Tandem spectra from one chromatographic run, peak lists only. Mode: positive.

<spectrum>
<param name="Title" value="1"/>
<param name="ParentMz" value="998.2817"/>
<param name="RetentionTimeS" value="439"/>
<mz_values>184.0798 221.0821 223.0631 266.9998 281.0543 297.0817 341.0183 355.0679 359.0262 371.1038 415.0402 429.0887 445.1208 503.1096 519.1360 762.6042 774.6332 812.6246 963.2176 963.2575 981.5656 998.2834</mz_values>
<intensity_values>1 1 1 2 7 3 9 20 2 18 3 19 14 9 5 7 2 2 3 12 2 100</intensity_values>
</spectrum>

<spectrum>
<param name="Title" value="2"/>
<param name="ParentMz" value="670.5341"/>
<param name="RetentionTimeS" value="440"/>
<mz_values>121.1030 149.1344 159.1186 161.1329 173.1349 199.1496 211.1487 215.1807 227.1815 251.2389 269.2282 293.2264 311.2396 323.2596 325.2750 349.2785 361.2727 385.2745 425.3216 635.5040 653.5142 670.5351</mz_values>
<intensity_values>2 2 1 1 1 1 1 2 2 3 2 5 7 2 78 3 5 19 1 12 19 100</intensity_values>
</spectrum>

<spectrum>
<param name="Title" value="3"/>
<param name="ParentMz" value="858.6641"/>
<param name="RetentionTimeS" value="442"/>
<mz_values>184.0744 629.5414 630.5533 675.5312 717.5782 759.5659 770.5670 771.5717 799.5233 800.6151 813.6183 858.6649</mz_values>
<intensity_values>13 4 12 2 2 1 1 11 3 100 1 20</intensity_values>
</spectrum>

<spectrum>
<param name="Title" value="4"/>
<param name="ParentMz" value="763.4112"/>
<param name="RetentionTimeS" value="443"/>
<mz_values>86.0981 125.0012 184.0747 185.0775 525.3728 761.1570</mz_values>
<intensity_values>2 5 100 30 1 9</intensity_values>
</spectrum>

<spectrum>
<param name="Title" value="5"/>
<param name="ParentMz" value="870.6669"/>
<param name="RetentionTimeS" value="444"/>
<mz_values>184.0744 630.5533 771.5670 812.6140 870.6675</mz_values>
<intensity_values>11 2 2 100 16</intensity_values>
</spectrum>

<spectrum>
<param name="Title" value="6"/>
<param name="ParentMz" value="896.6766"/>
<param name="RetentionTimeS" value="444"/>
<mz_values>184.0741 656.5746 755.6033 838.6285 896.6811</mz_values>
<intensity_values>11 1 1 100 17</intensity_values>
</spectrum>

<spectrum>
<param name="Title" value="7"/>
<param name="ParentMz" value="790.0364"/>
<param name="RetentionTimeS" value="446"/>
<mz_values>86.0981 125.0006 166.0630 184.0739 185.0766 186.0780 525.3739 787.0818</mz_values>
<intensity_values>3 7 1 100 27 1 1 5</intensity_values>
</spectrum>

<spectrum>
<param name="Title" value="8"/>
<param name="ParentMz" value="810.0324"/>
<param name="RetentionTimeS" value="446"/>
<mz_values>125.0006 146.9828 184.0735 185.0748 467.2558 506.3488 526.3228 605.5442 627.5312 629.5468 668.5685 669.5720 751.5201 766.4663 785.6705 788.6113 788.6642 789.5587 789.6204 790.6274 807.6459 807.9940</mz_values>
<intensity_values>2 7 100 10 2 2 2 13 48 2 19 4 76 3 2 95 2 2 97 32 3 2</intensity_values>
</spectrum>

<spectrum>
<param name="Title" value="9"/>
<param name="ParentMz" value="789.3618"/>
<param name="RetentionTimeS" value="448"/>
<mz_values>86.0974 124.9997 166.0622 184.0729 184.8503 184.9629 185.0753 504.3432 505.3470 524.3685 525.3735 606.5506 786.0863 787.0862</mz_values>
<intensity_values>4 9 2 100 2 5 28 1 1 2 3 2 1 13</intensity_values>
</spectrum>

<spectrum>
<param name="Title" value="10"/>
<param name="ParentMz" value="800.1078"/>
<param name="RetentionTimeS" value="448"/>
<mz_values>86.0964 124.9991 146.9822 184.0728 185.0750 605.5479 606.5557 627.5338 628.5327 656.5673 657.5648 658.5797 659.5912 751.5276 752.5245 770.5397 786.1249 788.6126 789.6168 790.6254 791.6046 800.1044</mz_values>
<intensity_values>2 3 2 100 7 5 3 10 7 3 2 15 2 15 9 2 3 72 71 4 2 10</intensity_values>
</spectrum>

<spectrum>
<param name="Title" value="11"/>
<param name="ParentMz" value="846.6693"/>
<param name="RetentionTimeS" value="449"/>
<mz_values>184.0728 705.5797 788.6128 846.6654</mz_values>
<intensity_values>14 3 100 13</intensity_values>
</spectrum>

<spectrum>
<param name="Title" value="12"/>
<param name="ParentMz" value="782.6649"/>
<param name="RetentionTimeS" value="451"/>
<mz_values>184.0737 236.2386 250.2548 262.2537 264.2692 280.2639 341.3139 355.3201 572.5694 577.5129 584.5795 586.5869 599.4974 602.5856 605.5489 620.5905 641.5482 723.4899 764.6379 764.7687</mz_values>
<intensity_values>32 6 1 20 4 2 1 3 2 1 12 1 5 46 10 5 33 7 100 1</intensity_values>
</spectrum>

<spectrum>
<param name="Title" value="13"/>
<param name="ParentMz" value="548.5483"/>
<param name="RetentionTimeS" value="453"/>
<mz_values>224.2362 236.2372 252.2685 254.2516 264.2687 282.2788 284.2879 284.3060 518.5292 530.5270 530.5614 531.4160 546.7861 548.5403</mz_values>
<intensity_values>2 21 6 4 44 8 1 3 3 6 1 1 3 100</intensity_values>
</spectrum>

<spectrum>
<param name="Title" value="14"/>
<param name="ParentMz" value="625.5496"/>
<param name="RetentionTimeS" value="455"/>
<mz_values>59.0633 291.2640 299.2668 300.2680 301.2657 313.2650 325.2705 326.2415 326.2776 326.3087 327.2830 328.3007 338.2782 339.2874 340.2924 341.2956 353.2722 354.2752 588.5132 590.5132 608.5351 625.5435</mz_values>
<intensity_values>33 1 1 2 2 2 5 1 6 1 5 2 5 3 5 1 4 3 1 17 9 100</intensity_values>
</spectrum>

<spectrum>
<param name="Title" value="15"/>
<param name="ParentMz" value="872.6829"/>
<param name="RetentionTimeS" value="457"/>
<mz_values>184.0732 632.5748 687.6273 731.5945 773.5780 814.6291 872.6805</mz_values>
<intensity_values>13 1 1 7 1 100 14</intensity_values>
</spectrum>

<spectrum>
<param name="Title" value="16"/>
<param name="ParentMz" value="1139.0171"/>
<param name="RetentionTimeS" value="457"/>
<mz_values>237.2256 285.2446 299.2608 311.2577 313.2737 327.2813 327.3022 339.2854 341.3191 535.7647 537.4883 549.4864 555.4963 567.4929 572.5204 584.3667 584.5229 585.4453 616.5966 634.6099 651.6535 1139.0101</mz_values>
<intensity_values>2 9 13 18 64 2 3 3 3 2 51 63 12 13 63 1 100 1 1 1 1 29</intensity_values>
</spectrum>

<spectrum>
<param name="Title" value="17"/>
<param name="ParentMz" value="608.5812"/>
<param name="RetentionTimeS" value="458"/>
<mz_values>233.1920 261.2182 283.2651 285.2416 285.2657 299.2548 309.2439 311.2597 313.2750 337.2766 339.2901 341.3026 384.1425 440.2125 495.2562 496.2616 552.3351 563.4961 573.4860 590.5549 591.5034 606.6220</mz_values>
<intensity_values>7 8 4 5 4 5 20 16 26 14 100 41 3 6 7 17 12 5 84 3 12 4</intensity_values>
</spectrum>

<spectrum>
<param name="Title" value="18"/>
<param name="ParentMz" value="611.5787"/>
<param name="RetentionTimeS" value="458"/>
<mz_values>95.0868 121.1018 135.1171 149.1326 219.2110 220.2145 237.2216 238.2248 265.2527 266.2567 311.2576 312.2613 313.2743 314.2776 337.2740 338.2773 339.2884 340.2920 574.6608 575.5021 576.5026 594.5153</mz_values>
<intensity_values>2 3 3 2 2 2 3 2 3 3 67 67 13 13 7 9 82 92 2 5 100 16</intensity_values>
</spectrum>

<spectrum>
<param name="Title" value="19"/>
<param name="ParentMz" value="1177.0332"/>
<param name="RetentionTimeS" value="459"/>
<mz_values>285.2424 311.2585 313.2740 337.2735 339.2893 549.4876 567.4927 575.5020 584.5239 593.5131 610.5393 1177.0256</mz_values>
<intensity_values>2 21 22 3 38 27 4 45 33 9 100 14</intensity_values>
</spectrum>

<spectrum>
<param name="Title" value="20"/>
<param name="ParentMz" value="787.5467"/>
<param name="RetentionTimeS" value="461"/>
<mz_values>116.9681 124.9994 184.0739 185.0770 195.0363 646.5809 785.0873</mz_values>
<intensity_values>2 2 100 8 35 5 3</intensity_values>
</spectrum>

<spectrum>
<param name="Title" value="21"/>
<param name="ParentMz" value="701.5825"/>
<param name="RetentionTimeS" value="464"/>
<mz_values>59.0625 125.0027 184.0760 282.2873 479.3295 496.2719 665.5385 666.5748 701.5811</mz_values>
<intensity_values>24 1 6 1 1 2 1 2 100</intensity_values>
</spectrum>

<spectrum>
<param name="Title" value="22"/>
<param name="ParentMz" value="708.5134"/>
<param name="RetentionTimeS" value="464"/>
<mz_values>88.0779 184.0749 185.0782 383.1395 437.3140 439.1997 439.2220 495.2664 551.3279 565.5568 566.5524 567.5615 575.4964 607.3939 648.4245 663.4515 673.5360 673.5765 708.5118</mz_values>
<intensity_values>1 5 2 1 1 3 1 20 25 4 3 3 2 32 1 66 1 2 100</intensity_values>
</spectrum>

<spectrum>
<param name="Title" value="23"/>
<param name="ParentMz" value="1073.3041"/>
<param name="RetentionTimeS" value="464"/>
<mz_values>266.9988 281.0450 281.0564 282.0561 341.0192 355.0709 356.0705 371.0997 372.0954 372.1094 429.0703 429.0920 430.0926 445.1211 446.1241 503.1010 504.1038 630.6262 879.4648 1038.2670 1038.3054 1073.3000</mz_values>
<intensity_values>1 2 1 1 3 11 7 12 3 1 1 5 2 9 5 6 2 3 2 8 4 100</intensity_values>
</spectrum>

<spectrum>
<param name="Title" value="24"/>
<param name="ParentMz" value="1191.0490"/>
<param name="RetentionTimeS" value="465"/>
<mz_values>263.2376 299.2582 311.2583 313.2742 325.2750 327.2913 337.2720 339.2903 563.5036 575.5038 581.5164 593.5143 598.5407 601.5222 610.5403 636.5577 1191.0509</mz_values>
<intensity_values>1 8 14 31 5 6 7 32 35 46 7 7 56 2 100 5 21</intensity_values>
</spectrum>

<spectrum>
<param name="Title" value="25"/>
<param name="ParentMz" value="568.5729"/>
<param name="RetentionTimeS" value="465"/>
<mz_values>266.2838 282.2804 282.2990 283.2839 284.2919 285.2880 299.3112 300.3082 301.3124 302.3104 309.3280 310.3174 311.3145 312.3193 313.3192 328.3424 329.3413 330.3514 532.5392 550.5544 551.5596 568.5721</mz_values>
<intensity_values>1 2 2 10 13 3 1 3 3 3 1 6 11 11 4 2 3 2 2 18 3 100</intensity_values>
</spectrum>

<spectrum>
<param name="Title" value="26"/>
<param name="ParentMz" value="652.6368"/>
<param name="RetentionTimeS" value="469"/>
<mz_values>59.0631 281.2925 282.2800 299.3046 309.3237 310.3078 325.2780 327.3378 339.2898 547.5536 565.5634 589.5142 634.6039 634.6202</mz_values>
<intensity_values>4 4 10 7 7 12 3 9 3 1 100 2 2 1</intensity_values>
</spectrum>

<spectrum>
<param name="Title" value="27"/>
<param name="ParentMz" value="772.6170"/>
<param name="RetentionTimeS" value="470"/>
<mz_values>184.0735 341.3058 504.3423 592.6031 610.6113 613.6045 629.5419 630.5601 631.5644 772.6103</mz_values>
<intensity_values>19 1 1 2 2 1 1 1 46 100</intensity_values>
</spectrum>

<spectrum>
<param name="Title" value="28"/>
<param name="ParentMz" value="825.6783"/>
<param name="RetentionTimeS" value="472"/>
<mz_values>184.0741 195.0372 620.5681 631.5204 642.5507 683.5953 684.5999 766.5467 777.5976 807.6774 813.6715 814.6848 815.6906 823.0280 825.6774</mz_values>
<intensity_values>25 1 1 1 2 2 25 4 1 1 1 1 1 1 100</intensity_values>
</spectrum>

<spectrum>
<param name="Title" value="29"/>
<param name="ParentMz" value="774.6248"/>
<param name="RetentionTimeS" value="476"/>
<mz_values>184.0740 633.5802</mz_values>
<intensity_values>22 100</intensity_values>
</spectrum>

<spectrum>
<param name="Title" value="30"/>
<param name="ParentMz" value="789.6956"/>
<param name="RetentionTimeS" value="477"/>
<mz_values>125.0010 184.0744 185.0772 186.0782 195.0366 771.6611 787.1142</mz_values>
<intensity_values>3 100 28 6 7 3 5</intensity_values>
</spectrum>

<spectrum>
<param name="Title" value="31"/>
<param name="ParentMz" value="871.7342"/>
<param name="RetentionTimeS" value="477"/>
<mz_values>184.0731 811.0198 811.6611 812.6124 813.6812 871.7319</mz_values>
<intensity_values>16 2 3 1 100 12</intensity_values>
</spectrum>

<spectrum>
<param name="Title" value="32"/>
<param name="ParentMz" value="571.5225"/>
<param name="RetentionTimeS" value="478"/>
<mz_values>81.0696 89.0610 133.0846 286.2436 313.2686 313.2898 314.2796 315.2800 316.2602 371.2264 372.2297 446.0071 536.4949 536.5221 553.5035 553.5258 554.4289 554.5319</mz_values>
<intensity_values>1 4 2 26 44 6 52 55 6 12 12 3 4 37 100 37 4 4</intensity_values>
</spectrum>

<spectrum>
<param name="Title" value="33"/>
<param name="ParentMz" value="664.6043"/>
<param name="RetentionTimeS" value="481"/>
<mz_values>121.1019 135.1168 205.1954 206.1981 266.2573 271.2419 272.2452 273.2494 289.2530 290.2565 291.2586 313.2717 339.2899 340.2933 341.2964 363.2888 364.2932 365.2965 555.5059 565.5656 629.5399 647.5510</mz_values>
<intensity_values>2 2 2 2 2 4 6 3 7 10 5 1 57 100 63 7 16 13 1 2 40 33</intensity_values>
</spectrum>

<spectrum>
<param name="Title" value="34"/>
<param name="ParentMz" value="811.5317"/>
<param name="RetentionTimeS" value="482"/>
<mz_values>184.0726 185.0780 217.0180 262.2525 263.2562 264.2687 265.2729 606.5520 613.6058 617.5098 627.5894 628.5323 628.5909 630.6195 631.6213 649.6299 751.5739 752.5120 752.5864 793.6703</mz_values>
<intensity_values>60 5 27 9 5 8 4 3 11 59 2 10 19 7 36 5 3 4 48 100</intensity_values>
</spectrum>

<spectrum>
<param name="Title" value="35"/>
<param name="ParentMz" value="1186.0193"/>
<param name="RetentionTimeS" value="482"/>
<mz_values>551.5067 565.5644 591.4920 591.5823 616.5678 617.5093 1186.0142</mz_values>
<intensity_values>1 14 35 2 1 100 38</intensity_values>
</spectrum>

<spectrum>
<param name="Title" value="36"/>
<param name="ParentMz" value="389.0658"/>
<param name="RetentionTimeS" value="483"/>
<mz_values>116.9683 134.9787 152.9895 195.0362 371.0555 389.0653</mz_values>
<intensity_values>30 4 1 100 18 6</intensity_values>
</spectrum>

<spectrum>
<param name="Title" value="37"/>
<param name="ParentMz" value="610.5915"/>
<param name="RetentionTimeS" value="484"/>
<mz_values>237.2147 237.2411 247.2423 265.2480 270.2404 310.3120 311.2595 313.2711 313.2886 327.3279 337.2727 339.2909 339.3193 341.3039 355.0677 372.3471 565.5710 575.5052 577.5150 593.5107 593.5769 593.6100</mz_values>
<intensity_values>2 3 3 3 7 4 44 10 4 6 9 85 2 11 2 2 27 100 4 7 5 5</intensity_values>
</spectrum>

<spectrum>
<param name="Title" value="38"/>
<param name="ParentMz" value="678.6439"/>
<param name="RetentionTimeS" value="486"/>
<mz_values>59.0623 184.0762 286.2623 303.2724 304.2719 310.3061 326.2765 327.2805 339.2887 340.2934 341.2969 377.2994 378.3083 379.3087 391.3186 579.5847 602.5856 643.5560 660.6185 661.5096 661.5624 678.6502</mz_values>
<intensity_values>23 6 5 5 9 4 7 4 33 47 28 13 30 26 4 26 6 77 10 5 100 100</intensity_values>
</spectrum>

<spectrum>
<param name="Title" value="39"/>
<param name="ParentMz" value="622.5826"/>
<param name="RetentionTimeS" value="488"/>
<mz_values>121.1020 135.1171 237.2390 247.2415 251.2560 262.2535 263.2570 264.2598 265.2519 266.2554 281.2687 313.2726 339.2897 340.2933 530.4999 574.5774 586.5786 602.5897 603.5961 604.5388 604.5900 605.5974</mz_values>
<intensity_values>2 2 3 2 2 11 17 7 5 4 4 2 52 62 6 3 9 2 2 100 64 3</intensity_values>
</spectrum>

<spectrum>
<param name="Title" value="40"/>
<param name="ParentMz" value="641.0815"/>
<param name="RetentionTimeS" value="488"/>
<mz_values>265.2518 266.2569 267.2601 313.2734 314.2782 339.2899 340.2932 341.2962 342.2994 366.3098 367.3142 603.5353 604.5383 605.5400 606.5447 623.5480 624.5505</mz_values>
<intensity_values>1 2 1 1 2 34 67 51 6 1 1 2 4 100 21 9 2</intensity_values>
</spectrum>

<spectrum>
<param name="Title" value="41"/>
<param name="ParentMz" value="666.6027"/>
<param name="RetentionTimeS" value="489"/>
<mz_values>291.2676 312.2617 337.2694 339.2874 340.2931 341.2949 343.3118 365.3028 366.3087 367.3090 464.4392 557.5168 567.5496 575.5289 579.5964 629.5450 630.5396 631.5555 648.6335 649.5649 664.4821 666.6007</mz_values>
<intensity_values>1 1 1 7 13 7 2 4 11 9 1 1 1 1 1 1 1 38 3 8 1 100</intensity_values>
</spectrum>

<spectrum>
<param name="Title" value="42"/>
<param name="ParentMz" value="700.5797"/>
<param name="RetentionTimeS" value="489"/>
<mz_values>191.1812 271.2390 311.2357 327.2874 349.2743 351.2892 353.3024 355.3213 363.2849 365.3041 377.2991 377.3156 385.2634 387.2962 387.3175 391.3117 519.4041 618.5186 665.5521 683.5584 683.5985 700.5858</mz_values>
<intensity_values>3 3 5 7 3 7 13 39 9 12 10 10 4 6 3 2 3 10 36 35 3 100</intensity_values>
</spectrum>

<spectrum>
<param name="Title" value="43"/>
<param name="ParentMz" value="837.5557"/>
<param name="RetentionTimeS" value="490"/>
<mz_values>184.0728 217.0174 643.5254 653.6034 654.6081 777.5854 778.6016 834.9940 837.5510</mz_values>
<intensity_values>3 26 100 2 32 2 69 2 35</intensity_values>
</spectrum>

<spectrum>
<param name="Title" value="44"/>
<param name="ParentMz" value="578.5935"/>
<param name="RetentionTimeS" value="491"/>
<mz_values>71.0864 81.0703 83.0867 95.0872 135.1179 240.2417 266.2853 284.2964 294.3145 312.3273 313.2756 314.2713 341.3068 342.3325 560.5757 576.7501</mz_values>
<intensity_values>2 2 3 2 2 2 100 15 2 35 6 3 4 2 93 2</intensity_values>
</spectrum>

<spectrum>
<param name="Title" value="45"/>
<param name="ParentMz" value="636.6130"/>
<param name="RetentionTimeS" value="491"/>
<mz_values>59.0631 264.2742 271.2408 278.2922 282.2805 289.2542 311.2515 313.2748 327.2882 331.2897 337.2723 339.2915 363.2918 537.5289 591.5327 600.6072 601.5182 603.5322 618.5690 618.6105 619.5178 619.5379</mz_values>
<intensity_values>7 5 8 6 6 16 9 72 23 6 20 100 24 19 28 6 99 11 7 36 8 20</intensity_values>
</spectrum>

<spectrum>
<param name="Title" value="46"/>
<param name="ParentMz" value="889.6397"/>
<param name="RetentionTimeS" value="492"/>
<mz_values>184.0744 195.0376 589.4180 606.5599 643.5148 681.5895 695.5539 705.5809 706.5822 748.6324 790.6316 802.6140 802.6992 812.4830 816.6560 829.5084 829.5835 830.5665 830.5986 830.6524 831.6685 889.6455</mz_values>
<intensity_values>3 1 1 1 1 1 4 1 12 1 3 1 1 1 1 1 1 5 1 1 14 100</intensity_values>
</spectrum>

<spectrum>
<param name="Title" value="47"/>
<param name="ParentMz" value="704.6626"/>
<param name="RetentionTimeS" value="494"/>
<mz_values>59.0623 184.0735 185.0759 185.0891 250.2566 262.2621 329.2993 340.2973 378.3016 405.3210 563.5221 605.5695 605.6059 628.5960 628.6273 644.5212 644.5442 669.5605 669.5813 687.5691 687.6017 704.6635</mz_values>
<intensity_values>19 20 3 1 1 2 1 1 1 1 1 1 1 4 1 3 1 1 2 3 3 100</intensity_values>
</spectrum>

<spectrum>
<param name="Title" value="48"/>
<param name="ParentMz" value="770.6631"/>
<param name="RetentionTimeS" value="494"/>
<mz_values>100.1120 184.0741 337.2804 341.3063 342.3141 371.2310 627.5155 627.5399 629.5480 629.7017 666.5106 669.5302 710.5179 711.4963 770.6581</mz_values>
<intensity_values>4 5 2 7 1 2 1 2 100 1 1 1 2 1 17</intensity_values>
</spectrum>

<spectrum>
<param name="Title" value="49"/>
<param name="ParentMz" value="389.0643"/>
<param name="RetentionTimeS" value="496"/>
<mz_values>116.9682 134.9785 152.9897 195.0366 329.0057 371.0548 389.0653</mz_values>
<intensity_values>31 4 2 100 2 18 5</intensity_values>
</spectrum>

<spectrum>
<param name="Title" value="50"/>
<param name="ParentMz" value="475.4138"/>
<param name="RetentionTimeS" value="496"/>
<mz_values>71.0905 85.1018 107.0508 116.9649 121.0643 147.0772 149.0603 163.1124 167.0692 195.0368 205.1209 239.0890 307.1041 419.3509 475.4117</mz_values>
<intensity_values>3 2 44 3 9 4 100 12 55 18 6 1 6 78 37</intensity_values>
</spectrum>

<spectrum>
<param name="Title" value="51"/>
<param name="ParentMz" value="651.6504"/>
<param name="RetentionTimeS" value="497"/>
<mz_values>59.0631 275.2353 309.3250 310.3097 327.2892 327.3368 328.2920 341.3030 342.3068 349.2756 350.2761 593.5919 616.5318 634.5492 649.5548 651.6468</mz_values>
<intensity_values>22 1 1 2 2 2 2 3 3 1 1 11 4 2 1 100</intensity_values>
</spectrum>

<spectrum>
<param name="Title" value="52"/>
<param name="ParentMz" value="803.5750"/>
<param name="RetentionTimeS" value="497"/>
<mz_values>116.9681 184.0731 185.0770 186.0786 195.0359 662.6064 785.6811 801.0941 803.5743</mz_values>
<intensity_values>4 100 17 5 95 3 3 2 23</intensity_values>
</spectrum>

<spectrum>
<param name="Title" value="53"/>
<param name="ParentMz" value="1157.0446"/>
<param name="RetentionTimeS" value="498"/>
<mz_values>167.0671 184.0760 313.2707 325.2583 327.2905 339.2897 341.3054 353.3037 419.3513 475.4112 531.4718 548.5017 591.5316 593.5965 609.5328 609.5551 626.5721 833.6537 834.1550 868.6147 868.6550 1157.0344</mz_values>
<intensity_values>3 2 4 2 16 17 4 3 23 48 9 83 52 3 5 6 100 6 2 2 5 20</intensity_values>
</spectrum>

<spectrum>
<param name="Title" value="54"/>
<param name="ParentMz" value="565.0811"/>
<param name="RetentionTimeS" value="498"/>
<mz_values>116.9682 195.0360 268.9475 281.2960 282.2779 295.0020 299.3058 309.3248 310.3095 310.9968 327.3371 329.0081 353.0453 369.8861 371.0554 565.0844</mz_values>
<intensity_values>4 25 3 2 5 2 2 2 6 4 1 13 3 1 100 8</intensity_values>
</spectrum>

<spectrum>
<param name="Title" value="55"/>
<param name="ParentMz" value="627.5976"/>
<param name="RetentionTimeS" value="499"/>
<mz_values>313.2740 314.2775 325.2745 326.2785 327.2902 328.2935 339.2898 340.2941 341.3058 342.3092 353.3056 354.3091 355.3225 356.3241 591.5344 592.5375 610.5466</mz_values>
<intensity_values>4 4 5 5 20 22 18 22 6 8 3 4 1 1 2 100 8</intensity_values>
</spectrum>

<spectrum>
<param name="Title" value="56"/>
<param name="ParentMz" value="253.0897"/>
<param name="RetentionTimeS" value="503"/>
<mz_values>59.0634 88.9380 114.9523 116.9687 134.9800 152.9903 195.0367 253.0901</mz_values>
<intensity_values>45 3 3 72 6 3 100 10</intensity_values>
</spectrum>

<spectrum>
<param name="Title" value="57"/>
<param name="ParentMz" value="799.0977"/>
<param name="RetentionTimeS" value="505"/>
<mz_values>184.0727 217.0178 393.0339 409.7287 411.0471 587.0517 605.0778 657.5850 782.5652 799.1063</mz_values>
<intensity_values>7 60 4 1 100 5 32 3 1 14</intensity_values>
</spectrum>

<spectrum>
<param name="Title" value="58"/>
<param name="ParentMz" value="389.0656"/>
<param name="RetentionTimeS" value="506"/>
<mz_values>116.9682 134.9783 152.9890 195.0362 329.0075 371.0539 389.0628</mz_values>
<intensity_values>28 4 2 100 1 19 5</intensity_values>
</spectrum>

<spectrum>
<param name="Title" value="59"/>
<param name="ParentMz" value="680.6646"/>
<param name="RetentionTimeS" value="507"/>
<mz_values>59.0626 310.3107 328.2939 339.2845 340.2944 341.2951 379.3237 380.3265 381.3004 381.3282 392.3185 393.3345 439.2094 495.2724 551.3311 593.5991 607.3907 645.5737 662.6464 663.4470 663.5800 680.6576</mz_values>
<intensity_values>8 10 12 12 17 9 8 13 14 9 9 8 6 13 15 41 22 85 18 53 26 100</intensity_values>
</spectrum>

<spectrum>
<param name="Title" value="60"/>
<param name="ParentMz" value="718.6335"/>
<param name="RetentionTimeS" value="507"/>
<mz_values>59.0618 184.0730 313.2749 339.2885 340.2936 341.2992 345.3137 365.3000 418.3354 419.3398 447.3822 577.5191 603.5219 603.5454 619.6115 619.6414 624.5961 683.5872 700.6021 701.5699 701.6034 718.6279</mz_values>
<intensity_values>4 13 4 4 7 2 1 2 6 7 3 36 6 3 2 3 2 7 2 4 20 100</intensity_values>
</spectrum>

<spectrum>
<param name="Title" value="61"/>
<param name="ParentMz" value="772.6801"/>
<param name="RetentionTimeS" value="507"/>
<mz_values>100.1122 184.0730 339.3026 341.3007 342.3147 373.2361 374.2478 630.5529 631.5566 657.5982 668.5244 668.5377 712.4951 712.5259 754.5906 754.6507 755.5892 770.2387 772.6770</mz_values>
<intensity_values>22 30 2 2 1 2 1 1 40 1 2 4 3 6 2 1 5 1 100</intensity_values>
</spectrum>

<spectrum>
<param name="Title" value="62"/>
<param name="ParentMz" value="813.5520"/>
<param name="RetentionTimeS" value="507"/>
<mz_values>184.0733 185.0764 217.0177 252.2700 264.2690 265.2720 282.2807 603.6249 614.6271 615.6245 617.6382 619.5249 632.6348 633.6346 651.6459 794.6901 795.6890 813.5475</mz_values>
<intensity_values>56 2 8 1 16 8 1 2 3 10 2 10 9 41 5 2 100 9</intensity_values>
</spectrum>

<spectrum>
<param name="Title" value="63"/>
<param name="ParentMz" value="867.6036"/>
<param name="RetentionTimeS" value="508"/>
<mz_values>116.9677 184.0723 185.0765 195.0361 627.5165 627.5271 673.5477 682.5718 768.5369 768.5768 782.5573 807.5118 807.6100 809.5861 809.6484 834.6021 834.6520 834.6788 834.7170 864.9368</mz_values>
<intensity_values>5 37 6 100 2 2 4 2 2 2 5 2 2 3 3 4 3 9 4 2</intensity_values>
</spectrum>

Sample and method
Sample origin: Homo sapiens
Sample: strain: Huh-7; material: cultured liver cells; method: positive mode QTOF
Study: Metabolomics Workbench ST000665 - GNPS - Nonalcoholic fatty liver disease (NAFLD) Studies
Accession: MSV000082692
